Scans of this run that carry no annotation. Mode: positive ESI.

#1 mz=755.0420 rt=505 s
MZ	Intensity
81.0284	0.139
99.0798	0.101
117.0886	0.405
157.1258	0.104
175.1317	0.243
186.1206	0.170
215.1469	0.146
233.1721	0.140
244.1639	0.247
273.1861	0.266
302.2073	0.125
331.2237	0.126
360.2411	0.088
365.1347	0.104
389.2515	0.212
447.2964	0.386
448.2973	0.094
505.3333	0.199
563.3731	0.176
564.3802	0.089
621.4241	0.141
679.4531	0.192
737.5007	0.172
746.5342	0.224
747.0284	0.151
752.5566	0.119
753.4852	0.094
755.0437	1.000

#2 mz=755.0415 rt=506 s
MZ	Intensity
81.0308	0.095
117.0901	0.325
157.1032	0.132
157.1211	0.140
175.1328	0.153
186.1273	0.120
215.1459	0.186
244.1636	0.223
273.1864	0.223
302.2066	0.198
331.2076	0.125
331.2379	0.134
360.2527	0.105
389.2487	0.242
447.2956	0.290
505.3312	0.194
563.3745	0.299
564.3787	0.124
621.4167	0.284
679.4618	0.235
737.5033	0.167
746.5300	0.164
747.0293	0.097
752.4268	0.108
753.0702	0.105
753.4827	0.134
753.5388	0.127
755.0388	1.000

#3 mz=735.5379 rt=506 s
MZ	Intensity
81.0682	0.070
87.0419	0.281
99.0796	0.354
101.0950	0.255
108.0849	0.210
115.0727	0.281
117.0891	1.000
118.0926	0.064
137.1064	0.245
157.1206	0.261
159.1365	0.175
166.1265	0.237
175.1301	0.678
176.1369	0.108
195.1478	0.109
204.1550	0.478
224.1675	0.069
231.1559	0.108
233.1748	0.600
234.1769	0.089
262.1941	0.222
291.2159	0.336
367.2598	0.092
483.3589	0.068
525.8561	0.068
570.4922	0.095
733.0297	0.071
733.5086	0.162

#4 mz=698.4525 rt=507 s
MZ	Intensity
81.0311	0.077
87.0424	0.273
101.0614	0.032
171.1027	0.041
175.1444	0.039
200.1227	0.060
203.1238	0.034
227.2658	0.030
229.1389	0.045
258.1643	0.062
287.1808	0.051
316.2072	0.081
337.1005	0.029
341.1991	0.028
399.2323	0.030
419.2376	0.035
515.3204	0.030
558.9595	0.027
620.3942	0.027
630.5407	0.027
675.4509	0.066
694.5118	0.030
695.4802	0.050
695.5295	0.072
695.9728	0.342
696.4771	0.187
696.7820	0.028
698.4523	1.000

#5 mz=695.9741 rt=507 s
MZ	Intensity
81.0344	0.094
87.0419	0.998
101.0582	0.096
101.0931	0.086
123.1099	0.076
133.0875	0.072
139.0743	0.078
200.1237	0.329
203.1267	0.326
233.1776	0.179
287.1902	0.113
288.1327	0.099
291.2196	0.103
305.8730	0.076
319.2288	0.121
341.1930	0.082
371.2479	0.090
483.3747	0.094
675.4583	0.080
675.9562	0.092
692.4794	0.172
693.4741	0.345
693.9875	0.084
695.9689	1.000

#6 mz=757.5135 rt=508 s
MZ	Intensity
81.0292	0.019
87.0428	0.016
99.0793	0.017
115.0742	0.026
117.0903	0.036
175.1308	0.015
186.1217	0.022
215.1434	0.033
233.1749	0.014
244.1674	0.033
273.1863	0.028
302.2111	0.017
387.2359	0.017
389.2499	0.030
447.2917	0.036
476.3390	0.017
505.3326	0.045
563.3864	0.035
621.4150	0.019
679.4634	0.018
737.4968	0.023
746.5305	0.024
747.0348	0.018
754.0450	0.020
754.5395	0.026
755.0462	0.136
755.5468	0.112
757.5177	1.000

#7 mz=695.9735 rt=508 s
MZ	Intensity
87.0419	0.842
97.0654	0.074
123.0828	0.074
123.1152	0.091
131.0829	0.070
149.1365	0.072
159.1004	0.072
175.1386	0.068
183.1168	0.076
233.1701	0.076
239.1593	0.068
253.1620	0.070
258.1657	0.217
281.0659	0.072
316.2031	0.101
328.1340	0.070
361.2588	0.091
399.3067	0.097
545.3599	0.074
591.3727	0.160
692.4686	0.076
692.5052	0.074
692.5487	0.082
693.4187	0.078
693.5068	0.551
693.9949	0.120
694.4280	0.181
695.9742	1.000

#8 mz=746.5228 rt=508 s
MZ	Intensity
81.0299	0.326
99.0791	0.510
101.0943	0.241
115.0745	0.708
117.0900	0.936
157.1215	0.355
175.1298	0.383
185.1171	0.323
186.1248	0.538
214.1352	0.259
215.1454	0.795
243.1581	0.442
244.1663	0.455
270.7105	0.314
273.1841	0.549
302.2066	0.289
302.7083	0.312
389.2544	0.524
447.2964	0.460
505.3351	0.389
563.3737	0.487
621.4193	0.380
679.4616	0.383
737.5000	0.339
742.9996	0.401
743.5003	0.365
743.5333	0.337
744.8488	1.000

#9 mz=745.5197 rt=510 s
MZ	Intensity
99.0812	0.116
101.0932	0.095
115.0745	0.186
117.0901	0.256
157.1228	0.157
175.1326	0.143
185.1160	0.110
186.1214	0.198
215.1416	0.162
233.1749	0.102
244.1666	0.093
273.1900	0.149
302.2045	0.182
380.2466	0.091
387.2278	0.105
389.2461	0.100
467.8004	0.087
503.3155	0.101
621.4149	0.115
679.4644	0.128
719.4857	0.088
742.4950	1.000
742.9987	0.610
743.1879	0.085
743.5101	0.364
743.8678	0.151
744.0071	0.143
745.5103	0.324

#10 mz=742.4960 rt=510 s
MZ	Intensity
87.0427	0.061
99.0783	0.077
101.0924	0.057
115.0743	0.112
117.0906	0.141
175.1316	0.115
185.1137	0.076
186.1248	0.082
229.1454	0.092
233.1739	0.099
243.1604	0.062
301.1998	0.059
305.8756	0.062
313.1983	0.062
337.1002	0.059
438.2805	0.058
447.2910	0.107
505.3340	0.091
621.4255	0.134
622.4224	0.058
679.4535	0.071
720.0023	0.057
737.5135	0.127
739.4841	0.131
739.5573	0.114
740.0222	0.181
740.5195	0.178
742.4967	1.000

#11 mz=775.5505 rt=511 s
MZ	Intensity
81.0287	0.225
101.0661	0.111
115.0760	0.145
117.0904	1.000
157.1208	0.201
175.1324	0.235
184.0736	0.415
186.1282	0.156
215.1427	0.377
233.1751	0.270
244.1647	0.159
255.1531	0.159
262.1978	0.100
264.1765	0.194
273.1831	0.163
291.2208	0.277
302.7267	0.100
337.1065	0.213
389.2478	0.140
414.3025	0.104
505.3346	0.104
618.9572	0.107
737.4946	0.107
756.5481	0.216
772.5005	0.206
773.5195	0.422
773.5507	0.474
775.5571	0.382

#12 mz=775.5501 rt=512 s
MZ	Intensity
99.0813	0.161
117.0898	1.000
157.0980	0.141
157.1209	0.206
175.1309	0.319
184.0717	0.373
186.1246	0.379
215.1469	0.272
233.1754	0.416
234.1788	0.164
236.1019	0.092
244.1703	0.352
273.1967	0.143
302.2041	0.151
331.2293	0.096
349.2573	0.092
365.1362	0.121
389.2474	0.097
407.2979	0.122
447.2932	0.097
506.3395	0.102
563.3824	0.163
621.4201	0.111
621.4710	0.104
756.5507	0.141
771.5246	0.116
773.5273	0.285
773.5654	0.243

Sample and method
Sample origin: Homo sapiens
MS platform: maXis
Preparation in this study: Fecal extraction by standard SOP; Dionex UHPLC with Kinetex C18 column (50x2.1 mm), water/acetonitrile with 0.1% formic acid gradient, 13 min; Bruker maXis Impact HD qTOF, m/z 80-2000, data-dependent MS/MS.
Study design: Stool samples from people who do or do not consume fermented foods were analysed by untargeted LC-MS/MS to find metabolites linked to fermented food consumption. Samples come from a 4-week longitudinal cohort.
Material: feces
Data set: Danone fermentation study
